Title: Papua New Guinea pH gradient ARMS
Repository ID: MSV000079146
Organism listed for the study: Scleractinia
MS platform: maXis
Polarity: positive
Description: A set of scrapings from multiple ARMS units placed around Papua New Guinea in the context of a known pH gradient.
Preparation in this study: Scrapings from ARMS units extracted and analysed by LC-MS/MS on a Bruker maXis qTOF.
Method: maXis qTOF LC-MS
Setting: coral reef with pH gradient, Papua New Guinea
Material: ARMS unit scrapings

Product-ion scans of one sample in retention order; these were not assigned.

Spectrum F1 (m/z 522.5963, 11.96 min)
peak_mz	height
158.961	94
165.085	37
165.120	41
193.084	38
200.962	39
226.945	59
270.313	73
287.116	43
477.247	37
522.595	999

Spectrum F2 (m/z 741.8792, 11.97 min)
peak_mz	height
158.961	248
200.952	453
226.950	999
242.925	200
265.962	439
336.927	703
362.931	281
401.929	241
430.992	200
469.912	246

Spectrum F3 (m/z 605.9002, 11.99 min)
peak_mz	height
90.978	218
129.988	335
158.967	211
197.974	329
200.950	999
226.950	527
265.964	687
298.909	215
310.936	215
336.928	358

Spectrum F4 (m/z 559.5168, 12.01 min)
peak_mz	height
140.962	92
158.964	581
216.921	169
218.919	101
226.949	147
285.104	95
366.898	103
487.026	115
521.114	93
559.514	999

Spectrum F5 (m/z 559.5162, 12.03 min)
peak_mz	height
135.005	64
148.957	68
216.920	198
226.952	185
255.117	68
357.139	68
366.905	79
423.287	73
501.446	64
559.513	999

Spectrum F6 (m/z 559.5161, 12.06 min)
peak_mz	height
66.903	48
158.966	92
208.938	50
216.919	82
218.918	79
226.950	148
289.142	55
352.897	63
511.441	49
559.513	999

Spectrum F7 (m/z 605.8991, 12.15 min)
peak_mz	height
129.989	442
158.963	182
200.951	902
226.954	999
232.892	217
265.964	322
342.265	196
379.916	190
394.182	173
398.870	196

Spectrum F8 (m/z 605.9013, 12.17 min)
peak_mz	height
129.985	243
158.965	291
200.952	999
216.921	155
226.951	612
242.927	227
265.960	868
319.177	150
331.221	150
446.881	163

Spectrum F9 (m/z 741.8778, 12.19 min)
peak_mz	height
200.952	724
226.950	999
242.920	261
264.918	166
265.962	636
336.928	927
362.924	291
381.296	161
404.913	427
430.909	508

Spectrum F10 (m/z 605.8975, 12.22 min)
peak_mz	height
123.039	140
158.966	124
167.006	130
200.953	999
226.952	452
242.933	222
265.963	504
334.968	112
336.923	116
603.408	136

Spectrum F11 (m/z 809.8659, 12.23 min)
peak_mz	height
150.131	370
226.952	999
265.964	344
336.930	530
362.925	424
401.930	222
446.879	328
472.896	366
538.942	228
636.411	218

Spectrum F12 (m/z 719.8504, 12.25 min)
peak_mz	height
158.966	221
158.997	197
197.976	178
226.951	999
294.941	183
345.232	180
362.925	205
401.936	199
404.913	275
430.911	213

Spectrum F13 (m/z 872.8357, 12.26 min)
peak_mz	height
226.951	999
227.956	192
294.936	192
362.930	199
430.915	574
498.901	261
566.891	203
634.876	168
702.877	317
770.858	227

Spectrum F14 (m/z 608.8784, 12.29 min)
peak_mz	height
200.953	744
226.953	584
242.926	237
255.929	205
265.963	264
268.973	264
336.927	999
338.938	187
430.915	208
566.888	184

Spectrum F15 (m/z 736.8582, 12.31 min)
peak_mz	height
226.951	999
227.950	162
336.930	149
362.929	354
430.914	585
498.903	244
566.887	287
608.882	205
634.872	375
702.877	158

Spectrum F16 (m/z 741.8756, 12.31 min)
peak_mz	height
158.965	285
200.949	209
226.950	999
265.961	386
266.968	136
300.692	175
336.922	451
362.924	437
401.941	198
430.919	155

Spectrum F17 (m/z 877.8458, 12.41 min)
peak_mz	height
158.964	274
200.953	294
226.951	999
362.931	297
401.937	242
430.917	274
469.928	290
472.905	362
537.898	395
770.853	340

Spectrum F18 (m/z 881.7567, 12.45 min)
peak_mz	height
159.983	255
226.962	999
227.977	259
242.940	252
336.945	311
362.941	321
404.941	278
430.940	501
472.924	393
608.918	252

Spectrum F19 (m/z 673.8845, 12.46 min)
peak_mz	height
200.964	310
226.962	999
242.939	200
265.976	685
336.945	358
362.939	174
404.944	174
430.946	180
432.953	133
446.916	127

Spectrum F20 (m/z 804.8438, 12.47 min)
peak_mz	height
226.984	999
227.984	173
294.976	177
362.977	468
430.972	525
498.969	303
566.969	266
634.972	314
702.965	573
770.973	234

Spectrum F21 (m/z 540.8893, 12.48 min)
peak_mz	height
135.018	127
158.984	212
200.980	999
222.006	121
226.986	201
242.955	148
265.998	199
267.105	115
336.964	108
339.085	108

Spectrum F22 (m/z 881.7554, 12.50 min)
peak_mz	height
158.989	719
226.991	999
266.000	559
294.978	547
404.974	696
430.974	464
470.004	452
539.997	458
540.978	945
566.991	470

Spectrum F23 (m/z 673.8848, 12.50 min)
peak_mz	height
158.987	304
184.104	158
200.984	251
226.988	999
266.006	774
336.978	394
373.018	161
430.995	254
446.959	161
566.982	164

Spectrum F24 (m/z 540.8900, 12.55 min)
peak_mz	height
107.977	225
130.000	246
135.010	187
158.976	513
197.988	205
200.966	999
226.967	621
269.990	198
323.165	215
538.622	194

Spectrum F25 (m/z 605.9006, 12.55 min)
peak_mz	height
158.973	374
197.983	173
200.965	999
226.967	861
239.977	165
242.940	144
265.980	669
266.998	144
294.959	217
336.949	157

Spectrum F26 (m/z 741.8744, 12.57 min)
peak_mz	height
200.954	387
226.956	999
237.113	177
242.924	177
265.966	580
336.925	199
362.935	174
401.940	381
404.925	376
498.918	185

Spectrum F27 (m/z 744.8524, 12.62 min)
peak_mz	height
106.956	525
158.970	446
200.962	441
226.962	807
336.943	427
378.921	680
404.934	638
472.929	999
474.957	427
540.918	952

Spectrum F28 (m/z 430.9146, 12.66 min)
peak_mz	height
90.987	110
139.881	51
158.985	999
159.993	72
176.982	51
226.981	521
227.014	86
295.128	50
375.370	54
429.362	90

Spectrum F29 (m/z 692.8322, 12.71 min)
peak_mz	height
158.978	272
200.968	331
216.946	191
226.973	999
284.938	315
294.963	409
354.931	234
420.928	191
572.934	195
689.576	305

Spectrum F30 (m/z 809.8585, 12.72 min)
peak_mz	height
158.979	223
226.974	999
265.986	549
294.967	237
336.958	326
362.955	259
401.986	326
404.940	414
430.960	276
566.943	308

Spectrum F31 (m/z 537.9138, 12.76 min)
peak_mz	height
129.985	186
158.964	243
197.977	163
200.951	999
226.948	266
247.060	211
265.958	343
269.031	202
287.139	195
534.289	259

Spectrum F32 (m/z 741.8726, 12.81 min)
peak_mz	height
158.959	217
200.951	479
226.953	864
265.962	999
266.967	270
336.926	799
362.924	405
401.946	232
472.905	244
498.896	244

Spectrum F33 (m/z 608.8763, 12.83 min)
peak_mz	height
90.978	251
158.969	205
200.951	639
226.953	999
265.962	266
270.975	263
336.931	315
362.927	383
404.919	213
430.914	181

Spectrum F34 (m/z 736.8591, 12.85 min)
peak_mz	height
158.965	380
226.952	999
294.939	195
362.930	608
430.916	693
437.185	192
498.902	418
566.880	320
634.886	230
702.862	188

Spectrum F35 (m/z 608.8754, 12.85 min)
peak_mz	height
158.964	306
200.951	999
226.952	524
227.959	190
266.980	116
270.976	213
336.927	209
338.383	129
362.912	129
362.950	118

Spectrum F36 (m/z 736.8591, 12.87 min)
peak_mz	height
158.964	199
226.953	999
362.928	554
378.925	99
430.912	335
431.917	83
498.899	109
566.887	290
634.889	122
702.864	129

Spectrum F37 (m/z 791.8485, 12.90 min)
peak_mz	height
158.978	353
226.970	999
265.984	360
294.969	310
362.966	306
375.280	225
430.954	666
432.956	225
448.929	252
566.950	229

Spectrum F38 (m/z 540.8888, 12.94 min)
peak_mz	height
130.001	163
135.016	155
156.052	195
158.981	308
173.097	189
178.930	155
200.971	999
226.974	329
242.954	139
363.958	145

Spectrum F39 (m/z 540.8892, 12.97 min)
peak_mz	height
129.990	290
158.966	153
179.073	151
197.977	146
200.958	999
200.985	128
201.965	166
226.961	306
242.931	149
362.938	155

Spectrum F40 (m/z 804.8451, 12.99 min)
peak_mz	height
158.965	265
226.956	999
294.948	168
362.926	426
430.917	627
566.893	292
567.900	160
634.875	144
635.876	146
770.837	134

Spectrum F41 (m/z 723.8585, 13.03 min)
peak_mz	height
226.951	999
362.922	337
363.927	181
401.936	207
430.911	207
447.904	258
473.911	199
498.895	212
540.881	207
608.878	307

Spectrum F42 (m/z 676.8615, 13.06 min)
peak_mz	height
200.967	272
226.968	810
242.938	358
265.985	388
294.959	281
336.955	999
404.950	694
469.963	275
472.937	516
540.935	431

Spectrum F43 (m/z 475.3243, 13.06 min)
peak_mz	height
135.013	517
200.970	999
226.969	936
243.959	398
250.962	377
273.202	377
415.306	370
418.207	419
473.268	363
473.363	349

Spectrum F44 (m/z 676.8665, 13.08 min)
peak_mz	height
159.010	266
201.006	243
227.007	526
242.992	243
337.014	966
363.019	238
405.024	999
431.042	253
473.032	572
541.035	266

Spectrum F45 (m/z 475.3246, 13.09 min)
peak_mz	height
133.018	387
135.036	362
159.005	612
172.161	418
174.173	344
201.004	999
216.979	400
220.946	312
228.020	406
263.203	319

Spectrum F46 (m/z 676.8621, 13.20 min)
peak_mz	height
158.980	145
174.957	154
200.974	999
226.975	770
242.950	378
268.964	206
294.961	134
336.965	354
362.972	198
430.959	226

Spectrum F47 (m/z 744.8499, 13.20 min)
peak_mz	height
158.980	449
200.973	283
226.975	766
242.953	183
336.963	999
362.963	247
378.942	191
404.954	261
430.961	398
498.952	180

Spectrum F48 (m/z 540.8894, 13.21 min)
peak_mz	height
106.962	79
158.983	102
200.974	999
201.978	58
226.978	272
243.963	133
310.943	83
336.958	56
378.959	81
539.364	58

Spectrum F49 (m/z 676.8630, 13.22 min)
peak_mz	height
200.975	999
226.978	280
242.949	103
243.970	123
288.954	128
294.965	115
336.963	741
362.960	139
404.951	113
446.947	124

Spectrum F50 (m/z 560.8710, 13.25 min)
peak_mz	height
158.964	95
220.933	738
226.947	82
238.953	104
262.926	128
288.921	999
289.919	98
290.907	128
358.880	89
418.869	123

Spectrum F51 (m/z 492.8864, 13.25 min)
peak_mz	height
158.963	106
209.080	83
216.935	81
220.936	999
221.942	98
236.906	87
271.899	88
288.922	746
360.885	92
491.292	103

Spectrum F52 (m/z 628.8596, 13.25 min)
peak_mz	height
158.963	154
220.935	288
226.954	250
288.923	999
356.903	96
392.884	123
418.886	70
424.884	150
486.862	83
548.864	75

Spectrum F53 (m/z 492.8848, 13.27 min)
peak_mz	height
90.979	136
158.962	263
204.954	161
220.934	795
224.932	215
225.933	134
226.954	140
288.922	999
289.933	152
330.865	138

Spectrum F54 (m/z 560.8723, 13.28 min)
peak_mz	height
90.977	103
158.968	83
220.935	678
221.937	113
226.955	135
272.905	105
288.923	999
288.981	113
291.926	105
357.917	106

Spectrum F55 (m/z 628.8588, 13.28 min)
peak_mz	height
200.962	86
220.937	302
221.946	85
226.949	114
288.922	999
289.926	94
344.875	85
351.899	86
356.918	93
424.898	226

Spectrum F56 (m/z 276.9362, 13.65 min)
peak_mz	height
99.986	257
145.023	285
188.967	310
193.942	261
194.935	999
196.939	265
204.914	290
205.941	261
212.944	534
213.919	396
